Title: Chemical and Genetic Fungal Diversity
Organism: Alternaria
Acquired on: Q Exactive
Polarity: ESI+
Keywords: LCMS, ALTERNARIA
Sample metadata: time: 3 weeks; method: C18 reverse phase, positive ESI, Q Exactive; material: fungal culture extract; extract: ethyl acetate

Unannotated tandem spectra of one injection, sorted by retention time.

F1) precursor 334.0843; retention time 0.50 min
mass/charge: 158.974 176.984 252.030 257.080 270.042 271.044 288.052 289.055 293.058 294.062 311.069 334.086
rel_int: 13.1 6.2 8.1 4.2 78.6 4.7 100.0 6.6 85.3 9.2 21.5 5.1

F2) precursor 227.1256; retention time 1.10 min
mass/charge: 86.096 125.071 146.961 151.072 158.976 163.072 163.940 165.088 166.093 167.070 167.106 181.951 186.956 195.099 209.115 209.129 227.125
rel_int: 3.2 3.8 3.6 55.3 4.0 10.4 8.2 100.0 3.3 15.7 3.3 6.9 3.2 26.0 4.1 6.8 4.7

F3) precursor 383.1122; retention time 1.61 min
mass/charge: 130.065 148.075 172.076 190.086 247.021 259.021 272.081 289.032 290.035 291.029 301.031 302.034 303.029 319.040 320.045 321.040 337.050
rel_int: 10.3 4.3 3.2 6.4 7.0 15.4 3.6 84.0 21.8 15.0 100.0 27.6 19.6 22.3 9.3 4.2 12.6

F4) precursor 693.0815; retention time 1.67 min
mass/charge: 357.037 358.040 359.034 360.038 428.111
rel_int: 100.0 15.1 92.9 6.4 3.7

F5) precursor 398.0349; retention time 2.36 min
mass/charge: 148.935 163.075 196.990 207.010 214.999 253.015 253.038 254.977 271.026 295.008 311.003 312.006 313.019 329.014 336.036 352.030 357.007 381.114
rel_int: 8.7 38.1 9.9 8.8 5.6 20.1 3.6 10.4 14.2 43.2 100.0 10.3 13.8 7.1 3.1 3.2 14.0 6.8

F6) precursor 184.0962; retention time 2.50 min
mass/charge: 67.055 72.082 79.054 81.070 93.070 95.049 95.085 97.065 107.085 111.044 111.080 119.085 121.065 121.101 123.044 123.080 123.117 124.047 125.049 125.060 137.096 139.075 141.055 165.090 166.084 167.070 167.106 184.095
rel_int: 15.4 5.8 9.2 24.2 20.4 16.4 9.7 17.5 5.5 14.6 5.6 5.8 11.9 22.8 100.0 24.0 7.1 31.9 29.3 46.9 6.7 45.9 12.0 11.6 9.5 28.4 16.1 97.9

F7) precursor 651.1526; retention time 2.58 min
mass/charge: 135.080 233.028 251.039 259.007 276.022 277.018 278.020 294.033 295.029 296.031 395.059 437.070 454.085 455.081 456.083
rel_int: 7.0 17.3 7.7 5.5 5.4 69.1 6.1 3.9 54.6 4.6 3.7 12.7 9.8 100.0 14.7

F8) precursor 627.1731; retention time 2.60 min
mass/charge: 235.027 253.038 254.042 271.049 276.054 431.100 432.101
rel_int: 8.8 100.0 4.5 66.5 6.1 44.4 4.0

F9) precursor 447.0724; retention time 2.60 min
mass/charge: 70.958 142.979 168.994 199.005 250.999 269.010 270.013 286.012 287.021 292.026 377.067 387.051 447.073
rel_int: 4.1 4.3 6.7 3.8 5.7 100.0 8.4 3.0 29.3 7.4 16.9 3.4 69.3

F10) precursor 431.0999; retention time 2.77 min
mass/charge: 201.043 209.048 227.059 235.027 253.038 254.041 271.048 272.052 276.054 431.100
rel_int: 3.9 4.3 5.4 8.1 100.0 7.1 66.4 4.5 7.9 40.6

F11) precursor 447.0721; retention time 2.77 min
mass/charge: 70.958 142.979 168.994 197.081 199.005 250.999 253.038 268.001 269.010 270.013 286.012 287.021 292.026 377.067 387.051 403.084 447.073
rel_int: 4.0 4.4 6.3 3.1 3.5 5.8 3.4 4.4 100.0 9.3 4.1 29.5 8.3 14.8 4.2 5.0 50.1

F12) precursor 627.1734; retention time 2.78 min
mass/charge: 227.059 235.026 253.038 254.041 271.049 272.053 276.054 431.101 432.100
rel_int: 4.3 7.1 83.0 5.2 59.0 3.4 6.2 100.0 11.8

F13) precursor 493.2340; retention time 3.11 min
mass/charge: 72.081 163.073 173.054 177.088 205.081 217.080 237.107 249.107 250.110 261.107 279.117 281.133 293.133 399.173 431.198 463.224
rel_int: 3.3 3.7 8.3 3.5 16.5 6.4 4.9 100.0 3.9 12.8 9.4 6.7 5.2 3.3 30.8 14.9

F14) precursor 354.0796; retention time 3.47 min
mass/charge: 108.042 125.059 130.065 146.034 151.039 161.057 172.994 174.002 175.036 187.073 203.068 204.075 205.079 217.082 249.106 258.092 261.107 263.122 293.133 313.115 325.159 336.068 354.080
rel_int: 2.2 2.3 3.1 31.6 6.4 7.0 70.8 56.6 7.6 5.9 36.3 54.2 4.1 6.4 4.2 4.4 2.5 2.6 60.1 3.3 5.8 3.1 100.0

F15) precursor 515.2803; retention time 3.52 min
mass/charge: 109.028 139.084 151.072 153.088 163.072 165.088 177.088 181.083 183.099 195.099 196.102 197.114 207.099 208.102 209.114 225.109 227.125 239.125 253.141 257.135 269.135 283.151 301.161 334.078 357.164 389.190 421.216 483.088
rel_int: 4.0 4.1 28.9 7.8 54.0 73.7 44.2 5.5 9.2 100.0 4.3 4.2 52.6 3.9 6.0 38.2 18.8 29.2 7.2 6.8 9.3 17.1 5.7 4.6 10.4 9.8 6.0 3.7

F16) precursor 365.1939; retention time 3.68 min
mass/charge: 123.044 139.073 153.088 163.074 165.091 183.101 184.106 365.195
rel_int: 16.3 3.4 32.3 4.2 6.1 100.0 6.7 10.6

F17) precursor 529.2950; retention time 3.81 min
mass/charge: 151.072 153.088 163.072 165.088 177.088 178.092 179.104 183.099 195.099 207.099 208.102 209.114 211.130 223.130 225.109 227.125 237.109 239.125 241.140 253.140 269.135 271.151 283.151 284.153 301.161 315.177 357.164 433.216
rel_int: 10.1 11.1 18.2 60.0 86.4 4.5 4.6 13.3 71.9 100.0 6.7 9.2 3.6 19.8 12.6 4.4 8.3 18.2 6.7 15.3 8.6 5.0 44.2 4.3 9.1 4.8 6.4 7.6

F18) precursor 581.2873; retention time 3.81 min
mass/charge: 173.054 175.070 205.081 249.107 261.107 293.133 325.159 337.159 338.162 369.185 519.250 520.252 551.277 552.281
rel_int: 6.2 3.5 34.8 27.6 17.2 18.6 9.8 100.0 7.8 26.6 36.5 4.7 23.3 3.2

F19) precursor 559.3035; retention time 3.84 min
mass/charge: 151.072 153.088 163.072 165.088 177.088 178.092 183.099 195.099 207.099 208.102 209.115 225.110 227.125 239.125 253.140 269.135 283.151 287.146 301.162 315.177
rel_int: 15.6 6.8 33.4 25.2 73.2 3.2 5.4 37.5 100.0 4.3 4.3 4.0 8.3 26.1 4.2 24.9 31.0 3.6 11.9 3.2

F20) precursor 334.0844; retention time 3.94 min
mass/charge: 158.974 163.072 176.984 252.031 270.042 271.044 288.052 289.055 293.058 294.060 311.068 334.084
rel_int: 10.3 8.7 5.0 7.4 80.3 5.4 84.0 6.7 100.0 8.3 19.7 15.1

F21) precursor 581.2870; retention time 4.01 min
mass/charge: 173.054 205.081 217.081 237.107 249.107 250.110 261.107 279.117 281.133 293.133 325.159 326.162 337.159 338.162 367.170 369.185 519.250 520.254 551.277 552.280 581.286
rel_int: 3.4 16.1 4.0 4.1 67.1 3.4 18.2 8.3 9.4 24.7 100.0 6.2 90.0 7.1 6.2 8.0 35.5 5.4 25.3 3.6 4.3

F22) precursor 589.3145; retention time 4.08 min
mass/charge: 125.060 139.075 151.072 163.073 165.088 177.088 178.092 181.085 193.083 193.120 195.099 201.112 207.099 208.102 209.114 223.130 225.109 237.109 239.125 241.140 253.140 269.135 271.152 283.151 301.161 357.164 433.216 589.316
rel_int: 7.8 3.3 23.9 49.3 60.0 76.8 3.5 4.2 4.3 3.2 77.5 7.9 100.0 8.5 8.9 50.2 32.0 14.3 32.2 8.8 21.5 17.3 4.2 38.9 8.1 4.5 26.0 15.2

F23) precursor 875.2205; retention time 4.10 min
mass/charge: 146.034 161.057 175.036 203.068 204.075 205.079 268.020 269.027 392.066 448.128 449.105 450.109
rel_int: 21.9 3.4 4.5 17.6 76.6 4.5 11.0 17.8 5.4 4.2 100.0 13.5

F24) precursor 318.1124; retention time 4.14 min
mass/charge: 123.044 229.074 236.058 254.069 272.080 273.084 277.085 278.050 290.091 295.096
rel_int: 3.3 3.1 3.8 12.2 100.0 6.5 4.0 3.4 25.7 18.7

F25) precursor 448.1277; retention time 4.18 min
mass/charge: 146.034 203.068 204.075 269.027 278.982 293.993 334.996 336.004 345.016 350.055 374.055 392.066 393.069 448.129
rel_int: 7.2 4.4 20.9 4.2 4.5 3.1 4.0 26.6 12.3 5.2 6.3 100.0 12.4 48.7

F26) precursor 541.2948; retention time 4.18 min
mass/charge: 165.088 177.088 178.092 195.099 207.099 208.102 227.125 253.140 269.135 283.151 284.154 301.161 315.177
rel_int: 15.3 92.9 3.1 18.9 100.0 4.2 3.6 5.5 3.3 56.6 3.8 12.8 3.6

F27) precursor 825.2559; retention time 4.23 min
mass/charge: 125.059 146.034 203.068 204.075 219.062 221.078 268.020 269.027 337.159 392.065 398.138 399.140 400.144 448.127 449.105 450.109
rel_int: 3.2 4.9 14.7 22.3 23.0 5.9 3.9 5.2 35.1 4.2 4.5 100.0 12.3 3.8 26.5 4.0

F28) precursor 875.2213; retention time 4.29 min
mass/charge: 146.034 161.057 175.036 203.068 204.075 205.079 245.102 268.019 269.027 392.066 448.128 449.105 450.108
rel_int: 23.1 3.5 4.5 16.9 79.3 5.0 3.2 11.6 18.1 11.3 8.1 100.0 12.6

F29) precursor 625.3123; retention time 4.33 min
mass/charge: 177.088 207.099 217.081 249.107 250.110 261.107 279.117 283.151 293.133 325.159 337.159 338.162 367.169 368.172 369.185 399.195 531.250 563.276 564.279 595.302 596.304 625.313
rel_int: 5.5 7.5 36.0 95.0 4.5 25.9 7.2 3.1 15.8 3.3 100.0 7.8 38.5 3.6 39.8 16.0 12.4 76.2 11.1 24.4 4.4 10.3

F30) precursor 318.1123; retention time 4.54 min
mass/charge: 95.051 107.087 123.046 135.082 137.061 163.074 179.107 181.085 182.117 208.133 236.058 246.112 254.069 259.060 272.080 273.083 277.085 287.018 290.091 295.096 300.159 302.042 305.029
rel_int: 4.4 3.1 3.9 4.1 22.4 14.9 5.7 3.3 8.3 3.2 3.6 4.3 12.7 10.1 100.0 6.5 5.2 22.9 27.4 23.2 13.2 7.2 4.5
